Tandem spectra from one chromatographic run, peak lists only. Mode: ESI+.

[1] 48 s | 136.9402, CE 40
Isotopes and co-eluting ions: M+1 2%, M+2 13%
127.431,100
88.762,77
81.423,81
80.512,92
58.030,89
52.978,77
52.181,77

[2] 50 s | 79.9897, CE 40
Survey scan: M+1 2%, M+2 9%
76.053,92
75.520,88
63.847,99
63.734,100
63.641,83
60.400,95
56.529,86

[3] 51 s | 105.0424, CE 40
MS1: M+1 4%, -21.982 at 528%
85.256,44
72.167,43
64.016,100
57.695,39

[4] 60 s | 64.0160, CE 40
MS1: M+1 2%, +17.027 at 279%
60.598,86
57.799,100

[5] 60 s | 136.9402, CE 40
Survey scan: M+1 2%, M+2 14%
98.172,100
63.457,93
53.101,96

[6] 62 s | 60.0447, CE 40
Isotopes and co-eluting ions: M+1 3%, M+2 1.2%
53.209,100

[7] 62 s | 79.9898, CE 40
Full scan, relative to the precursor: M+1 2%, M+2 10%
71.335,100
68.467,94
54.669,73

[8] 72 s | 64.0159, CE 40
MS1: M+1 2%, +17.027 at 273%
58.410,100

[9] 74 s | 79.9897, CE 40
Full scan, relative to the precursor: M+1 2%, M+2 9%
77.214,100
53.969,79
52.404,87

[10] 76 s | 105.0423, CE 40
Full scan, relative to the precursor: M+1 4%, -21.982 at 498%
69.208,34
64.016,100
62.616,33
51.417,30

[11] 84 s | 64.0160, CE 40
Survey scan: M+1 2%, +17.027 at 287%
51.900,100

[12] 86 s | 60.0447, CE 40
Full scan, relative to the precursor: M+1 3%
50.623,100

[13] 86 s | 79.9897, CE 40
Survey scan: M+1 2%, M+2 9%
63.023,80
61.953,100
58.820,93

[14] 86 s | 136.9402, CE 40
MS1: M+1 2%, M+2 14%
112.427,100
58.783,98
57.540,92
53.163,100
53.160,89
52.288,91

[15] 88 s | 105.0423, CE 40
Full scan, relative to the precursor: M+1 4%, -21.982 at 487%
77.879,32
76.960,35
67.766,34
64.016,100
53.290,29

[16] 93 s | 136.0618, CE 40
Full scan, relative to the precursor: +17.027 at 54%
136.062,100
51.263,3

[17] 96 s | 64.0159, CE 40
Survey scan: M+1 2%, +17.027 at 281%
60.764,100

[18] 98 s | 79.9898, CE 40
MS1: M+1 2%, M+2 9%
63.629,92
56.787,100
51.425,96
50.222,88

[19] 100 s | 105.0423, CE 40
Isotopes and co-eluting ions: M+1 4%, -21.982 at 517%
99.579,45
91.003,43
85.233,41
67.304,44
64.016,100
59.523,45
56.661,48

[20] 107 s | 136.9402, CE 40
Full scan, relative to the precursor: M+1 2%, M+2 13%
135.086,100
126.177,90
98.064,82
84.181,78
78.448,79
76.142,89
65.134,88
57.173,85

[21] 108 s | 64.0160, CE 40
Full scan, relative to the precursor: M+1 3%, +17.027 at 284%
62.065,80
61.700,94
60.476,66
59.404,100
57.603,73
56.946,74
56.372,73
56.023,66
55.973,73
55.865,70
55.661,71
55.498,75
54.914,73
51.976,70

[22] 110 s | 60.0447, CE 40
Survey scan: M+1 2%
57.416,100

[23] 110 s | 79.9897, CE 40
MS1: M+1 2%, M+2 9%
72.661,100
65.350,95
59.286,83
56.180,81

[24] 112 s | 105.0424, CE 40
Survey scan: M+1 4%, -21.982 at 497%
64.016,100
53.364,35

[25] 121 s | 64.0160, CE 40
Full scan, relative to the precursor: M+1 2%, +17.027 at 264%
53.159,99
52.233,100

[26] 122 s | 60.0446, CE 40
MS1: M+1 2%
57.882,100

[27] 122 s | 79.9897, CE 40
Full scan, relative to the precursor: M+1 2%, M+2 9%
69.042,100
66.026,92
65.744,82

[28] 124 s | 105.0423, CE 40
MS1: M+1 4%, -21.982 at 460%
100.109,100
86.221,82
80.800,80
71.619,77
64.016,88
57.241,80
55.257,71
51.401,81
50.309,77

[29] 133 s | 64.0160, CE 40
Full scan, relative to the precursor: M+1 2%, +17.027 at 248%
56.189,100

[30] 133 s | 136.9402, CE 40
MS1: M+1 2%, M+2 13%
131.355,86
114.130,92
90.069,100
59.390,78
56.841,84

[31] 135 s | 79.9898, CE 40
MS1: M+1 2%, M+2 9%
76.618,83
64.830,83
57.763,100

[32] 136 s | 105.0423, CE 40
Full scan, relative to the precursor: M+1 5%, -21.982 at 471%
101.114,36
90.367,45
73.752,45
66.030,36
64.016,100

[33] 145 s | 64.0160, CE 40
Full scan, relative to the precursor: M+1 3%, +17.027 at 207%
54.058,75
51.785,73
51.123,77
50.040,100

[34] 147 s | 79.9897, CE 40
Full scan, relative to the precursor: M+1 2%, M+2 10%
63.591,74
59.540,100
50.051,74

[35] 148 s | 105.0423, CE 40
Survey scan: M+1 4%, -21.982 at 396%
99.159,44
80.660,39
78.555,52
70.281,36
64.016,100
50.653,37

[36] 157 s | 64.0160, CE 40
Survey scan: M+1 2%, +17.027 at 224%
61.150,100

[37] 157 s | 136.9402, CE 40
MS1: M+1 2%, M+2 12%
125.545,95
124.366,82
104.397,98
104.378,100
64.964,79

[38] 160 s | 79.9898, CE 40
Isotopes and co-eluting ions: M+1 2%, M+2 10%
75.314,100
74.243,94
53.875,99
53.306,97

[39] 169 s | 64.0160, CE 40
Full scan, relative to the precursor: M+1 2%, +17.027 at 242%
62.664,100

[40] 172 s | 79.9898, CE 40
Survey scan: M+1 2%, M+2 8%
75.307,97
70.620,81
62.883,100
55.622,89

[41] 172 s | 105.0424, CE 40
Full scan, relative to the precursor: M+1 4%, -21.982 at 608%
101.402,38
97.897,35
89.131,34
64.016,100
51.755,34

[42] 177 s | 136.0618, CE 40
136.062,100
113.920,4

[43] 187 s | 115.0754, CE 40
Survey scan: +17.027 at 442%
88.021,4
70.065,100

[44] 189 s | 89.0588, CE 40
77.870,59
75.412,64
72.044,100

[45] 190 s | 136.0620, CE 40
136.062,100
108.089,6

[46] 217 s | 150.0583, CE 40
132.102,100
88.075,55
71.665,25
70.617,27
57.326,25
51.883,26
50.847,22

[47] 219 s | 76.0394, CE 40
72.441,77
66.543,81
63.283,94
58.065,100
54.388,80
54.166,84

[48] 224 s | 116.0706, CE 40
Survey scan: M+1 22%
116.071,28
70.065,100

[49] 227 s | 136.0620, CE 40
136.062,100
97.861,4
58.965,4

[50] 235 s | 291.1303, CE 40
291.130,100
198.840,8
183.178,7
178.210,10
128.115,8
127.111,11
121.101,10
109.101,12
81.070,13
69.070,7
67.054,8
66.000,6

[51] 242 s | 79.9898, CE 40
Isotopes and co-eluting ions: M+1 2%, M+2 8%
72.439,100
59.755,83
54.829,84
53.424,93
50.787,98

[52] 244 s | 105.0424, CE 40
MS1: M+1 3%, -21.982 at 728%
93.454,22
72.027,20
64.016,100
62.736,20
53.878,18

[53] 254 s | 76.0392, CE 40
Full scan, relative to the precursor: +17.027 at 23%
59.148,25
58.065,100
54.618,29
54.118,22
53.394,22
52.961,22

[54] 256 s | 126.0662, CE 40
126.066,21
114.915,7
108.044,100
81.045,23
69.045,6

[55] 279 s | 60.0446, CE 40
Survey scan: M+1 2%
50.777,100

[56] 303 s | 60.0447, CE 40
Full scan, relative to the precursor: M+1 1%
53.165,100

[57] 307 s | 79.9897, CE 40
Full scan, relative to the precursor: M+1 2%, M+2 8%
78.271,100
52.018,88
50.589,75

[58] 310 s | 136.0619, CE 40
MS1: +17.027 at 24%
136.062,100
71.011,3

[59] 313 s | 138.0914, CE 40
138.091,100
78.094,6

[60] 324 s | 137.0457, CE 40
137.045,100
107.209,17
55.749,13
50.749,13

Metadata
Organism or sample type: Mus musculus
Instrument: Thermo Q Exactive Plus Orbitrap
Study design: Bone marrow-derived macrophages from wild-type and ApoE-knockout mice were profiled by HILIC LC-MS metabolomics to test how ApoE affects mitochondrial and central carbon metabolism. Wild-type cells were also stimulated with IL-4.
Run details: genotype: wild type; material: bone marrow-derived macrophages; treatment: untreated; chromatography: HILIC; XBridge Amide (100 x 4.6mm, 3.5um)
Study: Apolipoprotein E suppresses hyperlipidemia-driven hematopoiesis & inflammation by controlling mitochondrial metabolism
